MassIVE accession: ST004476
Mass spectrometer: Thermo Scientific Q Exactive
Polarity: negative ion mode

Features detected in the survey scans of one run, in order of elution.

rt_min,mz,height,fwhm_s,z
2.26,255.212,1.4e5,3,-
2.26,124.991,1.1e5,4,-
2.27,115.076,7.5e5,31,1
2.27,357.280,5.5e5,5,1
2.27,138.020,4.8e5,58,-
2.27,360.200,3.5e5,5,1
2.27,614.207,2.8e5,4,1
2.27,333.280,2.5e5,5,-
2.27,80.965,1.9e5,4,-
2.27,276.127,1.8e5,4,-
2.27,359.295,1.7e5,5,1
2.27,363.210,1.6e5,3,1
2.27,232.023,1.6e5,3,-
2.27,231.549,1.5e5,5,-
2.27,315.132,1.3e5,3,-
2.27,325.217,1.2e5,5,-
2.28,296.606,7.7e5,6,2
2.28,171.012,4.4e5,4,-
2.28,355.264,3.4e5,5,1
2.28,208.976,3.2e5,5,-
2.28,120.038,2.3e5,70,-
2.28,186.103,1.3e5,72,-
2.28,668.281,1.3e5,8,-
2.28,330.243,1.2e5,4,-
2.28,411.215,1.1e5,4,-
2.28,626.271,1.9e5,7,1
2.28,368.317,1.1e5,3,-
2.29,110.976,8.2e5,1,-
2.29,654.302,1.3e5,4,-
2.29,348.141,1.1e5,4,-
2.29,275.594,4.7e5,5,2
2.29,315.233,4.2e5,4,1
2.29,296.613,3.9e5,4,-
2.29,316.633,2.2e5,6,2
2.29,189.140,1.2e5,58,-
2.29,631.473,1.1e5,3,-
2.30,273.186,4.4e5,5,1
2.30,96.960,2.6e5,6,-
2.30,327.427,1.6e5,4,-
2.30,611.504,1.2e5,2,-
